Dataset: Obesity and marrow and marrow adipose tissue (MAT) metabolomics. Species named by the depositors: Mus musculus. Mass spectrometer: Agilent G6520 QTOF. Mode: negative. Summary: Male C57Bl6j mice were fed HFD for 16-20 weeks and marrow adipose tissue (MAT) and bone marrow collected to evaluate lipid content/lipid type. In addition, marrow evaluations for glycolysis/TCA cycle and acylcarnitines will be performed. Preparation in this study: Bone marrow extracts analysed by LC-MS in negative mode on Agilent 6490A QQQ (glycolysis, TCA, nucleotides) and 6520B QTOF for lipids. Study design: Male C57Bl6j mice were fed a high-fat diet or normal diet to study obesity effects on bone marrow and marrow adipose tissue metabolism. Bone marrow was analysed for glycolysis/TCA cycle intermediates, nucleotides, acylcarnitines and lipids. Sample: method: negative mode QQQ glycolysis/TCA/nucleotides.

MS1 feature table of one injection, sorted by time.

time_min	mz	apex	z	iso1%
12.79	388.1	4.3e2	-	-
12.82	635.4	4.4e2	-	-
12.84	249.1	4.6e2	-	-
12.84	326.0	4.4e2	-	-
12.84	331.1	3.9e2	-	-
12.86	270.9	3.1e2	-	-
12.87	316.1	3.6e2	-	-
12.91	268.9	6.3e2	-	-
12.96	253.2	4.9e2	-	-
13.02	249.1	4.6e2	-	-
13.02	253.2	3.7e2	-	-
13.02	530.3	3.6e2	-	-
13.04	471.9	4.5e2	-	-
13.04	504.3	2.9e2	-	-
13.06	346.9	7.9e2	-	-
13.06	248.0	3.8e2	-	-
13.06	531.3	2.9e2	-	-
13.07	403.0	4.8e2	-	-
13.07	289.9	4.6e2	-	-
13.07	329.1	3.6e2	-	-
13.07	502.3	3.5e2	-	-
13.09	317.1	3.7e2	-	-
13.09	316.1	3.6e2	-	-
13.09	251.0	3.4e2	-	-
13.12	270.9	4.4e2	-	-
13.14	287.9	7.7e2	-	-
13.14	347.1	3.9e2	-	-
13.17	268.9	8.4e2	-	-
13.19	366.9	7.8e2	-	-
13.19	348.9	4.8e2	-	-
13.21	370.9	6.6e2	-	-
13.21	530.3	3.3e2	-	-
13.24	462.3	3.7e2	-	-
13.24	288.1	3.6e2	-	-
13.29	980.0	4.2e2	-	-
13.31	175.0	9.1e2	-	-
13.31	444.2	4.9e2	-	-
13.31	388.1	3.9e2	-	-
13.31	329.1	2.7e2	-	-
13.42	622.0	2.7e2	-	-
13.44	541.5	5.3e2	-	-
13.44	169.0	3.4e2	-	-
13.45	614.0	3.2e2	-	-
13.47	291.0	5.6e2	-	-
13.47	408.0	4.2e2	-	-
13.49	738.0	5.7e2	-	-
13.49	578.0	5.7e2	-	-
13.49	241.2	5.3e2	-	-
13.50	620.0	7.5e2	-	-
13.50	306.1	7.5e2	-	-
13.50	600.0	5.2e2	-	-
13.50	656.0	4.8e2	-	-
13.50	541.7	3.0e2	-	-
13.52	272.9	4.7e2	-	-
13.54	269.2	6.6e2	-	-
13.54	134.9	4.3e2	-	-
13.55	778.0	8.9e2	-	-
13.57	282.3	8.4e2	-	-
13.57	542.3	3.3e2	-	-
13.59	780.0	6.1e2	-	-
13.62	253.2	6.5e2	-	-
13.62	303.2	4.6e2	-	-
13.62	502.3	3.2e2	-	-
13.64	227.2	6.3e2	-	-
13.65	339.0	4.0e2	-	-
13.67	486.3	3.8e2	-	-
13.67	293.9	3.6e2	-	-
13.67	257.2	3.1e2	-	-
13.67	280.2	3.0e2	-	-
13.69	285.3	3.5e2	-	-
13.69	187.1	3.3e2	-	-
13.69	458.2	2.9e2	-	-
13.70	527.3	3.8e2	-	-
13.70	171.1	3.5e2	-	-
13.72	311.9	3.5e2	-	-
13.74	130.1	6.1e2	-	-
13.74	269.2	6.0e2	-	-
13.77	294.9	4.0e2	-	-
13.77	516.3	3.4e2	-	-
13.77	306.1	2.8e2	-	-
13.79	348.9	4.9e2	-	-
13.82	175.0	9.1e2	-	-
13.82	463.3	4.4e2	-	-
13.82	114.1	4.3e2	-	-
13.84	339.0	6.3e2	-	-
13.84	472.2	4.6e2	-	-
13.85	329.1	3.6e2	-	-
13.87	303.2	5.3e2	-	-
13.89	274.1	6.9e2	-	-
13.89	388.1	4.6e2	-	-
13.89	956.0	3.1e2	-	-
13.89	311.9	2.5e2	-	-
13.90	280.2	3.9e2	-	-
13.94	199.8	4.1e2	-	-
13.94	289.9	4.0e2	-	-
13.95	290.9	5.3e2	-	-
13.97	433.3	4.4e2	-	-
14.00	241.2	4.3e2	-	-
14.04	956.0	3.3e2	-	-
14.05	277.1	6.3e2	-	-
14.05	531.3	3.0e2	-	-
14.09	663.3	3.8e2	-	-
14.12	331.0	3.0e2	-	-
14.12	171.1	2.9e2	-	-
14.12	272.9	2.7e2	-	-
14.13	663.1	8.2e2	-	-
14.13	253.2	7.2e2	-	-
14.13	403.0	5.4e2	-	-
14.15	129.0	4.5e2	-	-
14.17	336.9	5.3e2	-	-
14.17	473.3	2.7e2	-	-
14.18	444.2	4.1e2	-	-
14.23	268.9	9.0e2	-	-
14.23	171.1	3.6e2	-	-
14.28	433.3	4.1e2	-	-
14.28	134.9	3.9e2	-	-
14.28	352.9	3.6e2	-	-
14.30	517.3	4.3e2	-	-
14.30	141.0	3.2e2	-	-
14.30	956.0	2.7e2	-	-
14.35	306.1	4.7e2	-	-
14.35	502.3	4.4e2	-	-
14.38	663.3	4.6e2	-	-
14.38	293.9	4.1e2	-	-
14.40	446.2	3.8e2	-	-
14.40	272.9	3.7e2	-	-
14.40	490.3	3.0e2	-	-
14.45	294.9	3.6e2	-	-
14.45	331.0	3.3e2	-	-
14.48	352.9	3.1e2	-	-
14.50	175.0	8.9e2	-	-
14.50	347.1	3.4e2	-	-
14.52	312.9	8.8e2	-	-
14.52	290.9	4.8e2	-	-
14.53	164.8	5.7e2	-	-
14.53	134.9	5.6e2	-	-
14.53	403.0	4.8e2	-	-
14.53	504.3	3.7e2	-	-
14.55	272.9	5.1e2	-	-
14.55	486.3	5.0e2	-	-
14.55	199.8	4.6e2	-	-
14.58	637.3	2.8e2	-	-
14.60	253.2	5.0e2	-	-
14.60	303.2	3.8e2	-	-
14.60	421.2	2.8e2	-	-
14.65	472.2	4.5e2	-	-
14.65	329.1	2.6e2	-	-
14.72	269.2	5.5e2	-	-
14.72	956.0	3.5e2	-	-
14.72	326.0	2.8e2	-	-
14.72	445.2	2.8e2	-	-
14.75	171.1	3.9e2	-	-
14.80	277.1	8.0e2	-	-
14.85	329.1	2.9e2	-	-
14.86	249.1	2.9e2	-	-
14.88	129.0	5.6e2	-	-
14.88	502.3	3.4e2	-	-
14.91	532.3	3.4e2	-	-
14.93	661.4	3.2e2	-	-
14.95	285.3	3.4e2	-	-
14.96	442.9	3.2e2	-	-
14.98	130.1	6.7e2	-	-
15.00	154.9	8.3e2	-	-
15.00	169.0	3.5e2	-	-
15.01	253.2	8.0e2	-	-
15.01	227.2	7.2e2	-	-
15.01	280.2	4.0e2	-	-
15.05	419.2	3.6e2	-	-
15.08	532.3	3.1e2	-	-
15.10	473.3	4.2e2	-	-
15.10	331.0	3.4e2	-	-
15.10	460.2	2.7e2	-	-
15.11	270.9	6.4e2	-	-
15.11	499.3	2.7e2	-	-
15.13	253.2	7.5e2	-	-
15.13	474.2	3.5e2	-	-
15.13	388.1	2.9e2	-	-
15.15	472.3	5.8e2	-	-
15.15	164.8	5.6e2	-	-
15.15	490.3	4.4e2	-	-
15.15	527.3	3.7e2	-	-
15.15	326.0	3.5e2	-	-
15.15	671.3	3.2e2	-	-
15.15	471.3	2.9e2	-	-
15.16	339.0	5.8e2	-	-
15.18	134.9	5.4e2	-	-
15.18	516.3	3.1e2	-	-
15.20	635.4	4.8e2	-	-
15.20	396.9	4.4e2	-	-
15.20	446.2	3.8e2	-	-
15.21	663.3	4.3e2	-	-
15.21	199.8	4.3e2	-	-
15.25	418.2	3.4e2	-	-
15.28	531.3	4.8e2	-	-
15.28	371.9	3.5e2	-	-
15.30	490.3	4.9e2	-	-
15.31	171.1	5.8e2	-	-
15.31	326.0	4.1e2	-	-
15.31	285.3	3.5e2	-	-
15.33	306.1	8.8e2	-	-
15.33	112.1	8.6e2	-	-
15.33	209.9	7.8e2	-	-
15.33	365.9	6.2e2	-	-
15.33	460.2	3.1e2	-	-
15.35	269.2	6.9e2	-	-
15.36	253.2	8.0e2	-	-
15.38	352.9	5.0e2	-	-
15.39	331.0	3.3e2	-	-
15.41	502.3	3.9e2	-	-
15.41	311.3	3.4e2	-	-
15.44	314.9	3.5e2	-	-
15.48	527.3	4.4e2	-	-
15.49	294.9	5.6e2	-	-
15.51	130.1	8.7e2	-	-
15.51	59.0	6.5e2	-	-
15.51	635.4	3.4e2	-	-
15.53	280.2	4.2e2	-	-
15.53	134.9	3.7e2	-	-
15.53	637.3	2.9e2	-	-
15.54	164.8	2.8e2	-	-
15.56	956.0	3.8e2	-	-
15.59	980.0	5.1e2	-	-
15.59	329.1	2.9e2	-	-
15.61	253.2	6.3e2	-	-
15.63	241.2	5.2e2	-	-
15.64	59.0	5.1e2	-	-
15.64	531.3	4.1e2	-	-
15.64	326.0	3.2e2	-	-
15.68	403.0	4.3e2	-	-
15.68	303.2	4.2e2	-	-
15.71	171.1	4.8e2	-	-
15.71	532.3	3.5e2	-	-
15.71	485.3	3.0e2	-	-
15.73	272.9	3.9e2	-	-
15.73	331.0	3.4e2	-	-
15.73	460.2	3.1e2	-	-
15.74	157.1	4.2e2	-	-
15.76	445.2	3.0e2	-	-
15.78	253.2	6.4e2	-	-
15.78	446.2	4.4e2	-	-
15.78	171.1	3.4e2	-	-
15.81	442.9	4.4e2	-	-
15.84	289.1	4.6e2	-	-
15.84	499.3	4.0e2	-	-
15.88	372.9	3.5e2	-	-
15.88	671.3	3.0e2	-	-
15.89	253.2	7.4e2	-	-
15.89	407.3	6.2e2	-	-
15.89	331.0	2.8e2	-	-
15.93	311.2	3.3e2	-	-
15.98	637.3	4.2e2	-	-
15.98	326.0	3.2e2	-	-
15.98	445.2	2.9e2	-	-
15.98	471.9	2.6e2	-	-
16.01	663.3	3.6e2	-	-
16.01	532.3	2.7e2	-	-
16.02	327.0	8.4e2	-	-
16.02	199.8	5.6e2	-	-
16.04	531.3	4.7e2	-	-
16.06	134.9	4.8e2	-	-
16.07	325.2	2.9e2	-	-
16.12	485.3	4.5e2	-	-
16.14	635.4	4.9e2	-	-
16.14	442.9	4.3e2	-	-
16.16	517.3	5.4e2	-	-
16.16	499.3	3.4e2	-	-
16.17	269.2	4.6e2	-	-
16.17	371.9	3.5e2	-	-
16.17	403.0	3.5e2	-	-
16.17	446.2	3.3e2	-	-
16.19	253.1	6.0e2	-	-
16.19	372.9	3.5e2	-	-
16.21	207.1	4.6e2	-	-
16.21	325.2	3.2e2	-	-
16.22	980.0	3.8e2	-	-
16.31	671.3	2.9e2	-	-
16.39	175.0	8.1e2	-	-
16.39	253.2	5.8e2	-	-
16.39	486.3	3.5e2	-	-
16.46	209.9	4.2e2	-	-
16.49	112.1	3.4e2	-	-
16.61	253.2	5.0e2	-	-
16.62	303.2	3.2e2	-	-
16.64	430.9	5.8e2	-	-
16.64	274.0	4.3e2	-	-
16.64	243.1	4.2e2	-	-
16.65	368.9	4.3e2	-	-
16.65	329.0	3.9e2	-	-
16.67	274.0	9.1e2	-	-
16.67	433.3	8.2e2	-	-
16.67	153.9	5.6e2	-	-
16.67	728.2	5.0e2	-	-
16.67	277.0	3.7e2	-	-
16.67	261.0	3.6e2	-	-
16.67	420.2	2.9e2	-	-
16.67	636.4	2.7e2	-	-
16.69	531.3	6.2e2	-	-
16.69	326.0	5.7e2	-	-
16.69	251.0	5.6e2	-	-
16.69	316.0	5.0e2	-	-
16.69	514.3	4.7e2	-	-
16.69	269.2	4.0e2	-	-
16.69	344.0	3.5e2	-	-
16.70	339.0	8.2e2	-	-
16.70	241.2	5.2e2	-	-
16.70	275.1	4.7e2	-	-
16.72	447.3	4.0e2	-	-
16.72	500.3	3.4e2	-	-
16.74	477.3	5.3e2	-	-
16.74	233.1	5.1e2	-	-
16.74	347.1	4.3e2	-	-
16.74	545.3	3.8e2	-	-
16.74	358.2	3.5e2	-	-
16.75	257.9	6.6e2	-	-
16.75	419.2	6.2e2	-	-
16.75	130.1	4.5e2	-	-
16.75	350.9	4.4e2	-	-
16.75	171.1	3.6e2	-	-
16.75	257.1	2.6e2	-	-
16.77	446.2	7.3e2	-	-
16.77	518.3	3.5e2	-	-
16.77	506.3	3.4e2	-	-
16.77	431.2	3.3e2	-	-
16.77	255.8	2.9e2	-	-
16.79	270.9	7.9e2	-	-
16.79	112.1	6.2e2	-	-
16.79	445.2	5.6e2	-	-
16.79	474.3	5.5e2	-	-
16.79	335.9	5.2e2	-	-
16.79	136.9	4.7e2	-	-
16.79	375.2	4.5e2	-	-
16.79	261.0	4.3e2	-	-
16.79	415.2	3.8e2	-	-
16.79	285.2	3.4e2	-	-
16.80	332.1	4.0e2	-	-
16.82	119.0	8.6e2	-	-
16.82	472.3	7.3e2	-	-
16.82	449.3	4.8e2	-	-
16.82	543.3	3.8e2	-	-
16.82	389.1	3.2e2	-	-
16.84	194.9	9.6e2	-	-
16.84	372.9	5.7e2	-	-
16.84	217.1	4.2e2	-	-
16.84	405.0	3.7e2	-	-
16.84	195.0	3.6e2	-	-
16.84	605.3	3.5e2	-	-
16.84	528.3	3.3e2	-	-
16.85	329.0	9.5e2	-	-
16.85	209.9	7.6e2	-	-
16.85	444.9	4.0e2	-	-
16.85	367.1	3.8e2	-	-
16.87	546.3	4.2e2	-	-
16.87	145.0	3.8e2	-	-
16.87	235.0	3.6e2	-	-
16.87	565.3	3.1e2	-	-
16.89	219.1	5.0e2	-	-
16.89	475.3	4.7e2	-	-
16.89	390.2	4.4e2	-	-
16.89	458.2	4.3e2	-	-
16.89	729.4	4.2e2	-	-
16.89	534.8	4.0e2	-	-
16.89	59.0	3.7e2	-	-
16.89	661.4	3.7e2	-	-
16.89	261.1	3.6e2	-	-
16.90	187.1	8.2e2	-	-
16.90	490.3	6.7e2	-	-
16.90	663.3	6.1e2	-	-
16.90	233.1	5.7e2	-	-
16.90	289.1	5.4e2	-	-
16.90	341.0	3.6e2	-	-
16.92	352.9	8.8e2	-	-
16.92	313.0	8.7e2	-	-
16.92	519.3	4.9e2	-	-
16.92	277.1	4.0e2	-	-
16.92	395.9	3.3e2	-	-
16.92	417.1	2.9e2	-	-
16.94	345.1	9.5e2	-	-
16.94	505.3	7.2e2	-	-
16.94	191.0	6.3e2	-	-
16.94	153.0	5.8e2	-	-
16.94	699.4	3.8e2	-	-
16.94	303.0	2.8e2	-	-
16.95	365.9	9.6e2	-	-
16.95	225.1	8.4e2	-	-
16.95	290.9	7.4e2	-	-
16.95	442.9	6.0e2	-	-
16.95	367.9	5.2e2	-	-
16.95	311.1	4.0e2	-	-
16.97	513.3	9.2e2	-	-
16.97	491.3	6.4e2	-	-
16.97	371.9	6.3e2	-	-
16.97	399.1	4.7e2	-	-
16.97	250.1	3.7e2	-	-
16.97	456.8	3.1e2	-	-
16.97	408.3	3.0e2	-	-
16.97	353.9	2.8e2	-	-
16.99	205.1	7.2e2	-	-
16.99	516.3	4.7e2	-	-
16.99	304.1	3.7e2	-	-
16.99	544.3	3.3e2	-	-
